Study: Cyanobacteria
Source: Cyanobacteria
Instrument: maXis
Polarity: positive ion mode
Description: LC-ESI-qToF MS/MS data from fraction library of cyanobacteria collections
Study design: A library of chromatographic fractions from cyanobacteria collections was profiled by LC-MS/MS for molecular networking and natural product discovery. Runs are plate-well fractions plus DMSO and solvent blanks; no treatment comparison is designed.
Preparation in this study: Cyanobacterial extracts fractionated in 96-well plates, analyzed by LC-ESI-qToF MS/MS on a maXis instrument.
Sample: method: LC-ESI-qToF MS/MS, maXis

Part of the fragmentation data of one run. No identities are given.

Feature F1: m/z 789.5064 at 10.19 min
mz,intensity
184.074,48
207.101,30
279.086,100
280.088,31
617.401,30
677.424,28
729.528,32
730.533,50
786.581,46
787.580,34

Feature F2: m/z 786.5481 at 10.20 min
mz,intensity
184.075,100
207.101,60
235.094,56
279.089,90
617.404,45
618.410,48
650.769,41
677.430,62
729.519,100
730.539,44

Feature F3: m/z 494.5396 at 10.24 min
mz,intensity
226.950,100
242.285,75
250.863,41
270.316,45
288.923,53
365.164,34
382.833,35
465.790,41
474.243,31
492.552,88

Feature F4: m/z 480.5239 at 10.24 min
mz,intensity
85.919,98
158.963,98
226.991,93
255.900,84
270.307,84
275.102,98
284.910,100
286.306,91
342.911,84
464.520,96

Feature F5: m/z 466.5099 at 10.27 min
mz,intensity
122.018,69
226.953,69
242.283,100
281.120,90
336.313,79
353.881,91
357.808,67
368.221,69
376.837,73
427.313,69

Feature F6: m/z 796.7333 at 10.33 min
mz,intensity
184.073,100
226.953,42
236.162,11
281.109,11
592.811,17
613.813,11
628.980,11
660.803,13
792.570,13
793.559,15

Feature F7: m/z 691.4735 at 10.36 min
mz,intensity
196.074,19
216.929,19
226.951,22
337.135,19
465.244,36
553.945,21
577.368,41
579.383,44
580.406,20
689.495,100

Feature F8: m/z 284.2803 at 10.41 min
mz,intensity
52.999,92
90.980,70
129.010,88
135.056,76
175.001,76
216.924,93
220.906,81
240.155,75
266.276,100
282.131,76

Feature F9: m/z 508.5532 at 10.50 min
mz,intensity
226.949,100
238.901,69
261.119,69
269.300,69
285.303,79
290.181,72
307.828,79
375.027,85
506.294,88
506.416,79

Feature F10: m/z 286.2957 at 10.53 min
mz,intensity
144.103,6
197.075,6
215.891,6
217.171,7
220.932,9
268.220,5
268.296,8
284.211,5
284.297,100
284.350,6

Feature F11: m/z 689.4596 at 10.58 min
mz,intensity
226.956,41
447.233,34
465.238,42
466.258,36
533.390,36
577.375,100
578.372,42
579.383,48
580.392,33
635.468,36

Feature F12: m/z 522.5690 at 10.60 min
mz,intensity
270.319,98
320.865,50
450.004,34
478.535,54
480.519,36
501.416,34
517.240,32
519.333,37
519.392,32
520.584,100

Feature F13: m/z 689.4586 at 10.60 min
mz,intensity
226.954,37
353.113,20
447.234,24
465.249,37
488.874,17
577.375,100
578.382,69
579.382,44
580.390,34
620.747,20

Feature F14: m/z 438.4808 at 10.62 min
mz,intensity
158.966,70
214.264,63
241.273,76
243.284,68
256.946,72
273.975,72
301.171,75
370.138,61
371.167,100
395.257,78

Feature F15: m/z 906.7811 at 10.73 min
mz,intensity
226.951,100
227.952,16
320.876,16
498.898,13
566.893,14
634.873,16
702.861,21
770.852,17
838.555,15
904.595,14

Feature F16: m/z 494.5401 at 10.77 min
mz,intensity
156.922,24
226.953,100
242.289,24
270.309,33
362.921,38
426.350,24
455.322,45
465.331,24
491.253,25
492.548,55

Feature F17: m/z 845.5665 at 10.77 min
mz,intensity
159.078,16
226.953,25
233.082,26
251.093,19
279.086,100
297.094,60
472.922,16
673.473,16
785.598,31
842.653,20

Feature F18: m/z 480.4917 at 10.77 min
mz,intensity
228.234,25
242.287,35
248.806,17
256.265,100
284.299,21
298.310,19
354.379,20
365.819,17
478.368,17
478.526,19

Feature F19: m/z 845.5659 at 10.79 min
mz,intensity
233.082,29
279.084,73
280.084,45
297.097,100
345.211,26
430.915,25
673.473,56
785.585,41
787.602,30
843.595,38

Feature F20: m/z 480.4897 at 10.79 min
mz,intensity
226.953,22
228.235,25
242.926,20
256.264,100
257.269,22
266.788,19
312.335,19
445.304,24
446.779,20
477.335,27

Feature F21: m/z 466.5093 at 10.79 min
mz,intensity
97.074,81
128.951,59
158.963,65
214.253,70
226.950,100
265.097,54
352.833,58
365.157,56
388.324,58
464.550,56

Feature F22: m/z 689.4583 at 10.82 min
mz,intensity
158.965,35
174.941,25
420.901,39
465.241,90
466.259,44
577.372,100
578.375,51
579.374,28
686.433,27
686.939,32

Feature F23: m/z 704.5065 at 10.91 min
mz,intensity
158.964,79
226.950,100
286.144,31
350.163,68
362.922,59
430.913,67
574.424,35
634.879,30
669.466,31
702.602,32

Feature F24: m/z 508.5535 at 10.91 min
mz,intensity
186.922,64
188.113,84
226.949,80
288.810,65
306.899,100
372.956,57
434.791,59
467.312,60
493.563,56
499.359,71

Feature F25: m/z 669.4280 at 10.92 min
mz,intensity
104.111,45
159.971,48
226.953,100
323.144,43
362.922,55
367.266,44
430.913,85
582.411,49
600.948,55
667.406,47

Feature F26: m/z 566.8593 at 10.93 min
mz,intensity
158.963,51
226.953,100
260.868,10
294.942,15
362.927,67
363.932,19
430.914,52
455.303,12
520.580,11
564.621,11

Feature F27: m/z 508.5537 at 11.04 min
mz,intensity
186.185,56
226.956,61
284.299,49
414.776,50
453.298,62
453.794,50
469.335,100
470.332,78
489.820,56
506.530,89

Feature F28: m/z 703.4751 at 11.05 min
mz,intensity
158.966,26
226.953,35
362.929,15
430.916,50
461.251,10
479.261,58
480.269,20
566.889,13
591.386,100
592.390,51

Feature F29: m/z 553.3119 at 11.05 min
mz,intensity
136.118,6
311.294,6
441.216,16
442.219,8
486.364,5
497.280,100
498.283,31
498.354,9
499.285,15
550.621,15

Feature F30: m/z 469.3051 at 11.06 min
mz,intensity
135.065,13
179.176,13
242.294,15
331.179,14
333.207,15
336.937,13
466.534,89
466.831,13
467.367,14
467.539,100

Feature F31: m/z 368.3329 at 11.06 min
mz,intensity
155.070,14
198.223,15
253.879,14
259.780,14
282.315,100
283.321,34
298.317,15
308.333,34
326.341,70
346.003,14

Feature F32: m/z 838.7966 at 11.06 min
mz,intensity
158.965,22
226.951,100
297.105,17
430.911,27
469.349,13
498.895,16
566.884,31
702.876,27
704.508,15
730.505,14

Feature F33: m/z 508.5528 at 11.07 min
mz,intensity
158.968,28
256.260,25
283.323,24
301.208,26
306.903,30
371.163,25
469.328,100
470.318,52
493.187,29
505.520,24

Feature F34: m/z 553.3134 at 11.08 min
mz,intensity
284.287,8
385.185,8
442.215,11
497.281,100
498.283,37
499.287,15
550.586,10
550.626,26
551.358,8
551.622,23

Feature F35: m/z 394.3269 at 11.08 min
mz,intensity
134.096,53
158.964,52
226.953,100
260.987,30
295.186,31
322.251,54
323.263,34
325.258,49
374.830,28
392.169,30

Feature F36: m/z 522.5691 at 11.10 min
mz,intensity
270.312,100
312.327,35
339.745,28
455.321,44
456.314,53
519.328,82
519.437,30
519.803,32
520.343,51
520.578,92

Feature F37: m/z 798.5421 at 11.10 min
mz,intensity
112.119,47
184.074,68
226.954,61
320.864,57
362.929,60
430.918,57
498.908,50
574.334,84
686.469,100
795.540,53

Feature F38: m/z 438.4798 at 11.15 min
mz,intensity
82.933,80
200.113,79
214.248,75
229.276,80
270.326,72
371.164,100
388.795,90
401.059,82
423.310,69
433.459,69

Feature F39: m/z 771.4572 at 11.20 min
mz,intensity
226.952,37
362.928,12
430.917,10
498.898,9
566.889,9
591.384,30
634.869,8
703.511,100
704.515,50
705.522,16

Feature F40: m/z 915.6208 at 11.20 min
mz,intensity
146.120,8
227.958,7
297.096,7
466.540,10
469.327,100
470.332,28
471.338,13
745.483,8
805.502,10
912.659,9

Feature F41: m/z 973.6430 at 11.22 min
mz,intensity
146.114,38
226.951,100
351.105,41
362.930,54
702.861,38
703.508,90
838.831,34
970.671,75
970.721,36
971.682,100

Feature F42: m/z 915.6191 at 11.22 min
mz,intensity
146.115,11
226.950,9
466.537,15
469.327,100
470.331,48
703.505,11
845.601,9
846.619,11
857.616,9
913.575,9

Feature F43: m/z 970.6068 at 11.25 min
mz,intensity
226.951,100
351.108,21
362.924,42
522.600,20
702.865,20
703.514,54
857.610,20
906.810,27
913.669,27
968.715,26

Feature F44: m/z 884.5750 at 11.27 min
mz,intensity
226.952,45
374.161,54
375.159,56
439.501,65
713.473,50
772.497,65
773.508,62
824.592,100
825.605,86
881.577,47

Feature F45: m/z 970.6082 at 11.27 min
mz,intensity
226.952,100
290.157,44
333.091,61
351.105,39
362.922,90
418.184,52
430.911,54
522.596,52
703.511,57
913.672,48

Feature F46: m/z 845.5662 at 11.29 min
mz,intensity
226.955,14
233.078,17
279.085,100
280.090,24
297.097,28
673.464,13
733.478,13
735.500,11
785.594,19
786.592,16

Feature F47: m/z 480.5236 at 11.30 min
mz,intensity
107.964,74
166.913,69
174.935,64
179.111,64
228.264,97
256.259,69
270.316,70
331.181,61
370.284,100
397.253,80

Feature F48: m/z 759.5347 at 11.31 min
mz,intensity
226.949,19
352.801,15
405.190,14
535.328,31
536.319,15
537.314,13
647.446,100
648.451,42
649.458,18
757.558,25

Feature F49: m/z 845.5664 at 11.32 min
mz,intensity
207.097,20
251.091,48
279.087,100
297.095,96
298.100,30
561.323,28
673.462,27
733.488,42
735.506,24
785.576,23

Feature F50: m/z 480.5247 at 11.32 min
mz,intensity
158.967,64
213.223,64
228.231,66
228.269,68
252.880,81
256.112,75
284.291,63
296.337,100
432.096,69
478.502,75

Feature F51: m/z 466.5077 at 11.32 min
mz,intensity
205.038,65
226.949,76
228.232,65
242.251,91
270.329,65
329.250,66
391.979,73
450.466,68
452.390,72
464.516,100

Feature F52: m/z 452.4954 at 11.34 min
mz,intensity
216.919,43
256.291,38
336.849,34
350.749,40
384.204,37
413.016,32
436.493,44
445.227,38
449.356,100
450.366,76

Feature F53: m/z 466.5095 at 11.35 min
mz,intensity
212.095,18
226.949,22
233.821,19
242.253,17
318.324,18
457.497,19
463.301,18
463.772,18
464.505,24
466.506,100

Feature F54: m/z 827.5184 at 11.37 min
mz,intensity
45.954,19
146.117,19
147.122,23
226.951,34
607.337,22
647.456,31
719.474,58
759.570,100
760.571,32
761.577,24

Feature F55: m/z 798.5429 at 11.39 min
mz,intensity
158.966,23
226.951,71
362.925,31
430.916,34
556.317,14
574.331,42
686.457,100
728.780,13
794.551,13
796.602,14

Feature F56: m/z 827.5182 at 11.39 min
mz,intensity
146.118,49
226.949,30
477.209,18
607.347,29
719.472,33
759.567,100
760.575,67
761.574,14
762.577,13
824.540,15

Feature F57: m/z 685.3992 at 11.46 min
mz,intensity
158.965,54
226.949,100
251.146,45
273.157,39
430.916,39
565.938,41
572.301,40
664.425,50
668.684,39
683.701,39

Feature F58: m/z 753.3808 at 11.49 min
mz,intensity
226.948,27
447.903,23
607.452,30
647.449,54
685.430,100
686.440,74
687.452,23
709.379,19
711.377,42
751.516,23

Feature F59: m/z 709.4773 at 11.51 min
mz,intensity
439.201,28
440.210,17
495.266,100
496.269,39
551.328,61
552.334,26
607.395,28
663.453,86
664.456,61
665.458,13

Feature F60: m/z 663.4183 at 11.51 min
mz,intensity
158.965,23
327.082,33
362.922,22
383.142,29
439.203,70
440.203,36
495.266,100
496.266,74
551.331,33
607.391,76

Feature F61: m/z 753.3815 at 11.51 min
mz,intensity
158.967,12
181.045,11
226.952,13
647.450,15
685.438,100
686.435,60
687.443,17
709.381,16
710.390,10
711.384,13

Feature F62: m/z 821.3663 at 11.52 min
mz,intensity
160.112,12
162.114,10
226.955,13
430.911,10
685.438,100
686.436,40
687.449,12
759.577,12
818.639,16
819.664,11

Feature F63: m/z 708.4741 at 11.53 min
mz,intensity
439.204,15
495.267,65
496.270,16
551.328,37
552.330,16
607.391,12
663.454,100
664.457,44
665.462,11
704.513,16

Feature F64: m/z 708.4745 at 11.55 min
mz,intensity
439.202,22
495.266,83
496.270,16
551.330,49
552.332,16
607.389,19
663.455,100
664.460,42
704.515,14
705.516,12

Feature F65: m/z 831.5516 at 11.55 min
mz,intensity
173.076,51
226.949,100
477.211,37
686.440,42
701.454,52
719.465,100
720.473,39
759.570,53
760.574,94
761.576,60

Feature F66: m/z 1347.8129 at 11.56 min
mz,intensity
226.947,4
567.897,4
634.879,4
685.096,5
685.435,100
686.435,45
687.441,12
688.419,5
702.872,4
970.738,4

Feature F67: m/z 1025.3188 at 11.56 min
mz,intensity
158.964,30
226.952,100
271.005,14
361.231,25
362.238,19
362.927,86
365.138,14
366.131,12
430.916,12
784.446,12

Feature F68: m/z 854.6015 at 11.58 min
mz,intensity
77.881,29
189.139,39
226.950,100
243.939,34
362.929,57
630.391,42
685.431,25
742.529,77
851.579,32
851.690,34

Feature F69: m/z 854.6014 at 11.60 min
mz,intensity
158.969,72
189.139,92
226.952,52
651.860,59
686.444,56
703.522,51
719.858,64
742.518,100
743.522,39
851.598,55

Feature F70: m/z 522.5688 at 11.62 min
mz,intensity
214.149,42
226.958,61
240.265,46
251.228,44
252.878,55
270.286,100
320.860,50
483.360,73
492.225,38
520.331,39

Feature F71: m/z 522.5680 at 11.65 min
mz,intensity
103.961,74
252.881,74
271.321,74
318.870,72
320.863,78
388.850,97
442.439,81
490.811,79
520.448,94
520.589,100

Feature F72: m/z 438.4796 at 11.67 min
mz,intensity
228.237,40
277.178,40
286.301,60
309.162,47
371.169,100
371.277,39
373.140,42
376.666,43
435.371,45
436.306,39

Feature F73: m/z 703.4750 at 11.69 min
mz,intensity
226.951,74
362.926,37
430.912,100
479.258,36
495.266,46
498.900,28
591.385,93
592.385,26
663.451,40
701.402,25

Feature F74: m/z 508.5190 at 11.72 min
mz,intensity
168.184,46
229.073,55
245.916,44
256.265,100
284.294,64
306.895,66
326.341,64
461.388,44
506.538,86
506.549,64

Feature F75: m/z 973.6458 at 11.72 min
mz,intensity
226.949,76
294.937,36
333.095,36
351.103,100
362.933,47
494.566,37
838.818,53
913.651,68
970.670,40
971.693,89

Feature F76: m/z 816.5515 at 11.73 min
mz,intensity
150.128,51
151.134,35
206.166,38
226.948,100
604.448,33
605.467,38
685.431,54
704.472,61
705.471,38
737.599,43

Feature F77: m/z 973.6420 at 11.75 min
mz,intensity
226.953,100
333.098,45
351.106,40
362.931,44
430.917,28
702.867,33
838.831,28
913.676,28
970.702,25
971.697,41

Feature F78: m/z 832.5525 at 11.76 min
mz,intensity
158.967,30
226.951,63
348.156,26
430.917,20
558.863,21
607.342,25
719.469,30
720.476,29
760.574,100
761.579,75

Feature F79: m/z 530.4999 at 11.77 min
mz,intensity
107.089,17
156.949,21
158.963,22
200.953,18
226.953,100
463.166,20
526.821,18
527.564,18
528.375,18
528.551,28

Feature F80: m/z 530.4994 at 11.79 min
mz,intensity
158.964,23
226.952,100
245.112,21
286.252,24
362.928,27
377.150,22
378.899,23
395.060,21
497.337,23
528.541,24

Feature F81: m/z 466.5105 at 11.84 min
mz,intensity
214.257,58
226.960,73
239.939,58
242.280,100
256.308,63
305.326,64
341.240,70
408.456,61
452.993,55
464.523,55

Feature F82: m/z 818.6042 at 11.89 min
mz,intensity
158.963,54
198.974,62
226.953,100
464.262,43
482.277,54
594.399,59
604.454,43
685.429,76
706.519,68
707.529,48

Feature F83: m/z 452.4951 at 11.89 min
mz,intensity
182.099,80
190.990,68
226.949,100
242.281,62
252.880,63
256.304,83
278.117,75
282.884,78
310.311,66
413.268,65

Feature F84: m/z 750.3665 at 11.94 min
mz,intensity
226.953,26
362.924,12
430.905,15
709.378,100
710.383,38
711.384,60
712.383,28
715.520,14
746.832,17
747.847,11

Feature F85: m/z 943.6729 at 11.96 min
mz,intensity
158.963,49
226.951,100
277.178,43
362.931,57
374.163,41
566.878,38
656.416,27
939.616,34
940.671,53
941.677,49

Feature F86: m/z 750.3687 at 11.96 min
mz,intensity
158.963,8
685.445,9
686.441,8
693.351,9
709.380,100
710.385,48
711.381,76
712.382,26
746.835,7
747.841,8

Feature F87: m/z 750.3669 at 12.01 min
mz,intensity
142.939,4
653.324,3
685.435,4
693.353,7
695.353,5
709.380,100
710.381,42
711.381,59
712.381,31
713.387,4

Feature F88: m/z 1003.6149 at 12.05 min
mz,intensity
226.949,52
313.102,23
359.111,27
362.925,26
377.115,40
494.559,40
943.655,33
999.697,22
1000.697,100
1001.707,81

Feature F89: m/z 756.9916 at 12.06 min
mz,intensity
226.949,8
647.452,12
648.454,10
711.382,17
712.381,100
713.380,52
714.383,12
753.403,10
753.651,8
754.408,7

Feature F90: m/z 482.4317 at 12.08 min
mz,intensity
103.039,11
118.144,11
210.116,11
280.294,14
296.321,13
370.331,21
371.341,23
450.225,13
477.092,12
480.547,100

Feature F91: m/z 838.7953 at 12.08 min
mz,intensity
158.964,11
226.953,100
294.940,8
362.928,33
430.914,41
498.900,12
566.889,25
634.866,16
702.857,20
770.851,11

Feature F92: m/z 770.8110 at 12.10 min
mz,intensity
158.963,29
226.953,100
362.927,21
430.911,61
473.074,32
498.901,84
500.908,13
566.891,47
634.880,22
702.868,16

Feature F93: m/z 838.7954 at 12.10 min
mz,intensity
158.965,36
226.951,100
227.955,17
362.925,12
430.911,34
431.915,11
566.894,27
634.873,18
702.867,33
834.651,13

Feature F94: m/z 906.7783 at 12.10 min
mz,intensity
226.952,100
362.927,82
430.914,98
566.894,33
634.870,48
702.871,32
770.847,68
838.852,41
903.617,83
904.628,68

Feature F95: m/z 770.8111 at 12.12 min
mz,intensity
158.964,22
226.952,100
294.933,19
362.924,47
417.011,23
430.917,50
473.076,28
498.902,78
566.888,27
634.875,21

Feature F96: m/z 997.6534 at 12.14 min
mz,intensity
226.951,89
285.120,80
296.162,53
363.929,50
377.120,100
395.132,72
494.572,72
943.636,74
943.655,68
943.671,81

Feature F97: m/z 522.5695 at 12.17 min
mz,intensity
184.905,36
226.956,39
270.313,56
271.324,34
313.305,44
397.996,37
498.895,34
503.855,36
519.477,35
520.579,100

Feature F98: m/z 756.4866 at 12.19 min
mz,intensity
226.952,13
535.319,9
647.449,12
695.345,7
710.378,7
711.379,97
712.379,100
713.386,47
714.390,8
752.402,8

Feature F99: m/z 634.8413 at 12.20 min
mz,intensity
158.964,30
226.953,91
294.939,15
362.925,100
363.930,16
430.913,88
482.533,16
498.897,23
631.486,26
632.499,30

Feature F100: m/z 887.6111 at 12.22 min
mz,intensity
158.964,33
226.952,34
362.923,36
430.920,43
663.400,45
664.412,27
773.511,26
775.533,100
776.537,75
885.647,84
